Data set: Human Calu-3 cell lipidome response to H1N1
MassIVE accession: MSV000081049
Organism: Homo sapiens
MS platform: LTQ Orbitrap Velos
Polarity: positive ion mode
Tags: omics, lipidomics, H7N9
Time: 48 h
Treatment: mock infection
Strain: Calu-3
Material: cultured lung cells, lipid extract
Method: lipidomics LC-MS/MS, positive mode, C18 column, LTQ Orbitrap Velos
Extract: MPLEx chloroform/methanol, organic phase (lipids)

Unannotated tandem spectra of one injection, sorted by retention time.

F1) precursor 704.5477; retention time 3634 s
95.084[10]
97.100[4]
109.100[7]
123.115[4]
184.071[41]
185.074[4]
239.234[4]
257.244[11]
294.312[20]
313.270[100]
340.288[3]
341.300[5]
392.287[15]

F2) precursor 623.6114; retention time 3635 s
193.110[9]
214.189[10]
235.212[5]
309.293[7]
344.401[6]
353.298[9]
358.734[8]
369.300[8]
380.401[11]
413.404[5]
440.309[10]
459.175[7]
470.512[7]
492.438[6]
495.547[6]
511.422[11]
534.973[6]
545.625[5]
565.528[96]
566.167[11]
567.432[38]
582.982[7]
588.508[5]
591.724[13]
593.629[17]
605.612[100]
606.651[5]
615.479[10]

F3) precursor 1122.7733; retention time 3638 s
256.020[7]
267.282[14]
269.081[10]
302.952[6]
383.240[12]
389.872[8]
447.944[7]
535.253[7]
547.695[21]
551.791[24]
562.061[12]
616.977[11]
673.672[13]
685.472[8]
686.474[19]
702.074[29]
750.629[16]
768.845[22]
810.884[8]
816.657[6]
898.926[6]
927.195[30]
934.857[13]
1013.464[23]
1084.271[12]
1087.033[12]
1093.531[7]
1104.953[100]

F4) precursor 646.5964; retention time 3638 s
95.084[5]
109.100[4]
121.100[4]
135.115[3]
252.265[27]
264.265[100]
282.275[24]
628.594[5]

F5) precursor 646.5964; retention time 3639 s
264.318[10]
282.302[3]
382.422[4]
424.367[5]
616.684[22]
628.710[100]

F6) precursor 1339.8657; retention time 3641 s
366.097[89]
444.445[56]
588.199[82]
594.515[54]
743.530[50]
908.662[27]
944.579[43]
972.995[34]
1077.416[44]
1083.453[100]
1085.875[88]
1092.788[28]
1135.868[60]
1136.957[48]
1140.949[50]
1146.895[38]
1280.007[48]
1294.977[76]
1300.348[20]
1323.618[70]

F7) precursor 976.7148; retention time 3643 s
266.122[12]
387.406[9]
441.702[11]
515.177[19]
520.194[17]
535.540[28]
546.256[24]
585.201[11]
650.752[11]
686.500[15]
694.530[44]
791.734[23]
792.610[30]
815.299[10]
835.613[20]
850.229[21]
852.604[24]
864.340[10]
878.533[14]
916.725[21]
917.438[10]
920.539[81]
921.724[15]
941.201[18]
957.669[100]
958.718[98]
959.809[35]
960.619[21]

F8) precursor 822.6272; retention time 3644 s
184.036[100]
554.464[9]
681.750[7]
762.714[4]
763.722[11]

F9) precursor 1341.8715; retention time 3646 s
551.400[22]
631.698[11]
633.866[22]
735.595[10]
763.472[10]
783.792[14]
787.182[3]
804.386[16]
804.996[4]
830.967[6]
855.146[7]
959.239[26]
1021.020[3]
1021.712[22]
1080.291[13]
1179.869[32]
1283.145[6]
1283.956[6]
1294.153[9]
1300.061[7]
1324.005[100]
1325.094[9]

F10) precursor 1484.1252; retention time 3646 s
363.333[5]
389.324[19]
392.304[50]
563.635[5]
589.551[13]
613.605[11]
639.515[13]
688.728[5]
704.603[20]
720.571[10]
721.546[11]
722.758[15]
730.625[56]
736.752[14]
753.548[23]
754.537[71]
761.868[18]
762.734[15]
763.601[9]
764.510[5]
780.600[100]
781.551[7]
918.657[6]
954.867[17]
976.950[15]
980.961[34]
1030.919[7]
1424.694[5]

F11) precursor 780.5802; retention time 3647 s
93.069[4]
95.084[5]
107.084[3]
119.084[3]
121.100[4]
133.099[4]
294.312[13]
389.300[100]
392.287[19]

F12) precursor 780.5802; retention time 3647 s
389.323[38]
392.308[100]
721.559[3]
762.664[22]

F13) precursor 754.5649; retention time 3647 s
91.053[4]
93.069[10]
95.084[12]
97.064[6]
105.069[4]
107.084[9]
109.100[8]
119.084[5]
120.965[7]
121.100[14]
123.115[5]
129.053[10]
131.084[6]
133.099[4]
135.115[10]
145.099[4]
149.131[4]
159.115[6]
164.006[11]
173.130[5]
205.192[12]
271.238[17]
289.249[4]
294.312[18]
363.285[100]
391.315[13]
392.287[35]
710.508[7]

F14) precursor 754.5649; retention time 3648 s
363.274[26]
364.262[8]
391.445[4]
392.305[100]
613.600[6]
711.546[7]
736.619[14]

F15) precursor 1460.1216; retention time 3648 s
339.321[4]
364.246[24]
367.282[12]
392.284[12]
589.616[20]
712.665[6]
729.980[9]
730.622[100]
952.883[19]
981.023[9]

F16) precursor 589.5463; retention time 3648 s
91.053[6]
93.069[39]
95.084[100]
97.064[35]
97.100[56]
107.084[35]
109.100[62]
111.079[7]
111.115[23]
121.100[77]
123.115[31]
125.095[5]
125.131[4]
133.100[5]
135.115[65]
137.131[10]
139.110[5]
149.130[27]
151.147[6]
153.125[5]
163.146[10]
177.162[6]
247.241[4]
251.235[4]
265.250[7]
279.265[80]
307.295[42]
571.535[6]

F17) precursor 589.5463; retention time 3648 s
135.022[16]
145.083[9]
153.052[18]
247.273[10]
252.191[37]
265.211[32]
275.206[10]
277.201[9]
279.224[100]
283.772[6]
292.096[18]
293.335[11]
307.356[96]
308.307[18]
333.362[8]
340.320[17]
353.276[11]
402.329[9]
497.589[16]
507.719[7]
515.624[22]
520.711[26]
521.598[10]
545.592[6]
553.372[29]
570.373[9]
571.740[78]
572.942[28]

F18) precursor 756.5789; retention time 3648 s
95.084[8]
97.100[5]
109.100[6]
121.100[6]
123.115[4]
135.115[6]
149.131[3]
184.071[17]
292.296[11]
293.280[4]
339.285[13]
363.285[3]
364.289[6]
367.316[100]
390.272[17]

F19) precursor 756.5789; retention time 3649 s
338.712[15]
388.339[8]
389.157[6]
390.142[34]
390.876[11]
392.272[18]
418.386[20]
611.344[10]
632.577[46]
659.526[100]
697.488[46]
712.520[83]
727.599[20]
737.778[30]
738.643[25]

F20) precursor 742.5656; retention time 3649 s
95.084[6]
109.100[5]
121.100[3]
123.115[3]
129.053[5]
146.980[6]
161.130[5]
175.146[3]
184.071[100]
259.238[11]
273.255[3]
294.312[4]
337.269[22]
339.285[10]
351.285[88]
353.301[6]
364.256[5]
365.300[34]
378.272[7]
379.316[34]
392.287[21]
406.302[4]
537.517[9]
601.510[11]
683.489[26]
742.565[10]

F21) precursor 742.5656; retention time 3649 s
184.129[28]
298.352[6]
333.378[15]
372.194[6]
373.291[4]
459.276[20]
502.382[4]
558.288[5]
559.675[6]
615.614[3]
682.595[84]
683.522[100]
719.250[17]
723.811[9]
724.778[6]
725.936[10]
729.424[8]

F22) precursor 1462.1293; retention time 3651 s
339.296[9]
364.221[25]
365.359[13]
367.328[10]
368.402[5]
392.394[19]
393.349[11]
462.395[3]
589.701[8]
590.638[11]
591.712[8]
712.628[4]
713.576[4]
718.663[3]
730.664[55]
731.657[100]
732.656[59]
953.849[9]
954.958[13]
980.979[3]
981.927[9]
982.928[16]

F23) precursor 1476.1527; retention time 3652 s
364.372[15]
367.269[5]
392.204[6]
589.592[4]
604.285[9]
605.587[100]
704.493[14]
716.766[4]
730.724[58]
732.643[15]
744.823[9]
746.667[74]
772.726[19]
774.094[4]
787.140[5]
899.940[4]
901.534[5]
955.805[8]
956.868[4]
968.929[8]
997.006[9]
1122.036[5]
1219.017[4]
1292.224[5]
1458.143[10]
1460.678[4]
1466.464[5]
1467.146[5]

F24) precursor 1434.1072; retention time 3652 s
313.375[10]
339.232[11]
364.344[21]
392.267[44]
563.669[9]
589.745[7]
686.540[4]
704.695[93]
712.784[12]
729.860[14]
730.757[100]
731.411[6]
927.259[4]
952.750[4]
954.135[6]
955.099[19]
963.152[3]
980.997[20]
1293.193[3]
1389.872[3]
1397.963[4]
1416.283[7]
1417.283[4]

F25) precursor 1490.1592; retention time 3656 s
307.331[4]
683.962[5]
692.687[4]
693.675[5]
716.509[5]
717.838[17]
718.719[74]
720.646[3]
730.716[5]
732.674[18]
744.715[71]
746.033[25]
746.819[68]
758.739[16]
759.536[4]
760.720[18]
770.766[15]
771.611[6]
772.696[100]
773.808[4]
786.801[31]
901.786[8]
927.938[16]
955.810[6]
1236.880[6]
1357.918[3]
1431.226[6]

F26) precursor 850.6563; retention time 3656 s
183.999[100]
185.032[4]
667.710[7]
709.788[6]
791.648[36]

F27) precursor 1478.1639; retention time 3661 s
392.481[16]
605.462[15]
606.752[31]
607.634[17]
704.601[30]
706.700[51]
718.719[83]
719.723[19]
720.637[78]
729.424[16]
730.527[32]
731.868[62]
732.697[77]
734.378[32]
744.749[21]
746.593[100]
747.548[29]
748.606[57]
758.638[72]
760.626[72]
772.767[76]
773.803[17]
786.620[28]
787.726[23]
791.923[17]
803.869[15]
901.757[35]
957.201[32]

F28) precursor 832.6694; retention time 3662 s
184.057[78]
185.012[9]
309.278[5]
355.141[16]
385.367[7]
386.033[4]
387.289[10]
390.219[5]
446.446[38]
447.314[28]
448.358[29]
519.301[5]
572.264[6]
575.677[5]
589.612[6]
591.695[5]
639.129[8]
647.693[18]
649.535[5]
658.522[4]
691.770[8]
730.665[6]
731.580[8]
745.282[4]
773.579[100]
774.591[10]
800.278[5]
814.660[35]

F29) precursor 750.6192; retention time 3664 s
184.106[100]
185.110[26]
625.652[3]
626.675[6]
707.541[5]

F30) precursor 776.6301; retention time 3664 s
184.071[100]
185.074[24]
186.075[13]

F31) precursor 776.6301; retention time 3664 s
184.007[100]
184.988[30]
186.065[13]
591.607[4]
652.708[13]
733.691[4]

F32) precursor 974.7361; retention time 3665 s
332.221[16]
387.039[63]
490.442[20]
551.494[27]
630.632[53]
631.926[32]
632.757[27]
648.656[21]
649.864[99]
650.735[99]
651.503[51]
658.499[28]
693.759[38]
782.677[51]
821.775[64]
822.838[38]
876.775[27]
915.620[13]
917.865[27]
932.004[14]
937.868[28]
939.651[38]
940.434[35]
946.640[13]
956.849[100]

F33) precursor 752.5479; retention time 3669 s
93.069[4]
95.084[8]
97.064[6]
97.100[5]
107.084[4]
109.100[6]
120.965[37]
121.100[9]
124.998[4]
135.115[7]
145.996[7]
149.130[3]
164.006[45]
176.990[3]
184.071[100]
185.074[38]
186.075[32]
187.078[5]
265.249[4]
279.264[3]
307.295[19]
361.269[4]
414.269[3]
441.232[15]
445.263[4]
589.547[10]
611.529[10]
709.505[24]

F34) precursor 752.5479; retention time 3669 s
164.022[3]
184.096[42]
185.036[14]
186.047[25]
414.301[23]
459.431[5]
512.716[7]
513.424[3]
589.526[6]
627.436[6]
628.573[6]
629.716[4]
693.593[4]
708.501[6]
709.618[100]
710.674[16]

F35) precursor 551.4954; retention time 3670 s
95.084[46]
97.100[13]
109.100[33]
111.115[5]
123.115[20]
125.131[3]
137.131[9]
151.146[4]
165.161[2]
184.071[2]
221.223[6]
239.234[26]
495.257[2]
551.495[100]

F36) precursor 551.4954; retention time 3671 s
239.143[24]
439.318[6]
493.244[4]
495.279[100]
496.244[13]

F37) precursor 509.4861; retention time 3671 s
95.084[100]
97.100[42]
99.116[8]
104.106[20]
109.100[76]
111.115[28]
123.116[32]
137.131[14]
169.191[6]
172.039[6]
184.071[15]
200.167[6]
211.203[27]
229.214[14]
230.148[6]
240.096[8]
269.244[22]
279.964[6]
345.981[6]
420.280[6]
503.545[6]
504.312[6]
509.479[9]

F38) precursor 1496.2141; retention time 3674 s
746.657[12]
747.683[15]
748.676[100]
749.653[18]
750.627[4]
762.663[16]
774.696[3]
931.750[9]
1437.230[3]

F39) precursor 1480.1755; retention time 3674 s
633.725[9]
704.648[10]
705.708[11]
706.774[23]
720.777[56]
721.621[11]
731.742[7]
732.686[100]
733.385[11]
734.797[55]
746.738[43]
748.643[90]
749.392[19]
750.781[9]
760.789[60]
761.851[7]
772.822[16]
773.725[10]
774.751[43]
775.876[13]
786.746[8]
788.639[12]
903.892[9]
913.916[8]
929.770[14]
943.558[11]
1243.017[7]
1421.121[17]

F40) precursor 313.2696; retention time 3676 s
95.084[39]
97.100[12]
101.058[2]
103.074[7]
109.100[23]
111.115[3]
117.089[2]
123.115[11]
131.105[1]
135.115[1]
137.131[3]
139.110[1]
151.146[2]
163.147[1]
184.068[1]
221.224[2]
239.233[5]
257.244[21]
313.269[100]

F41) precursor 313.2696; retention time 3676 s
85.087[7]
95.077[14]
97.908[5]
103.082[4]
109.091[17]
123.146[10]
125.115[5]
137.166[16]
139.130[4]
149.092[4]
151.198[8]
221.214[11]
239.216[71]
240.019[4]
255.159[3]
257.317[100]

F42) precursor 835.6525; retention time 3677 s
146.980[12]
652.592[100]
776.582[36]
835.656[3]

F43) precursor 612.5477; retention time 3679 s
221.199[6]
284.243[4]
285.287[5]
289.306[4]
304.378[3]
312.177[5]
313.335[84]
314.112[3]
331.173[7]
334.325[6]
339.392[74]
355.115[7]
356.169[8]
357.097[16]
358.206[10]
373.326[10]
387.387[9]
388.457[30]
437.654[6]
441.328[5]
458.668[4]
460.562[5]
511.533[9]
566.772[5]
577.745[78]
593.426[6]
594.830[25]
595.642[100]

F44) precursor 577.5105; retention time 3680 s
93.069[10]
95.084[100]
97.100[45]
107.084[10]
109.100[69]
111.116[17]
121.100[30]
123.115[32]
125.131[5]
135.115[28]
137.131[13]
149.131[15]
151.146[9]
163.146[7]
165.162[7]
221.223[3]
239.234[15]
247.239[11]
265.249[23]
577.511[76]

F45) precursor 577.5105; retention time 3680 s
135.116[5]
138.075[6]
149.118[5]
151.164[19]
163.074[10]
203.212[8]
247.208[9]
248.039[16]
265.271[100]
266.311[19]
293.336[37]
303.668[4]
313.360[51]
321.296[18]
323.679[4]
383.243[4]
388.089[11]
503.684[7]
504.419[9]
521.094[16]

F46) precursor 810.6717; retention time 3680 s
184.071[5]
262.264[3]
263.330[4]
627.623[4]
628.673[16]
629.723[23]
630.736[100]
631.479[4]
632.779[10]
646.823[3]
647.727[13]
648.698[30]
731.543[5]
750.864[6]
751.632[40]
792.983[5]

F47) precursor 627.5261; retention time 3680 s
95.084[5]
109.100[5]
119.084[5]
121.100[7]
131.084[5]
133.100[6]
135.115[6]
145.099[6]
159.115[7]
161.130[7]
171.115[6]
173.130[7]
175.145[7]
187.146[5]
199.145[7]
201.161[6]
211.145[7]
213.161[12]
215.177[6]
223.145[6]
227.176[13]
269.223[22]
283.238[15]
293.223[47]
311.233[100]
329.243[8]
385.268[10]
627.525[67]

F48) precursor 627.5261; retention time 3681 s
143.110[9]
187.238[11]
227.166[14]
241.177[18]
245.000[28]
269.307[12]
279.333[10]
293.208[50]
295.184[13]
297.205[28]
314.043[22]
337.141[15]
339.396[19]
341.393[100]
343.198[29]
353.163[10]
385.326[52]
387.372[19]
526.259[35]
553.531[16]
571.675[51]
576.123[9]
609.728[99]

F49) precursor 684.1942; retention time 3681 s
147.064[3]
149.043[32]
167.053[6]
207.029[4]
221.081[43]
223.061[6]
225.040[33]
239.092[18]
266.996[5]
281.047[15]
285.006[22]
295.099[4]
299.058[16]
341.014[77]
355.065[68]
359.024[100]
400.979[13]
415.032[3]
418.989[7]
429.083[41]
474.997[7]

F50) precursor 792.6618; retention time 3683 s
264.225[44]
600.671[5]
612.621[100]
614.649[16]
630.637[31]

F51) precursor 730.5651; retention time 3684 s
95.084[3]
121.100[3]
135.115[3]
265.249[3]
294.312[7]
339.285[100]
364.256[4]
367.316[24]
392.287[17]
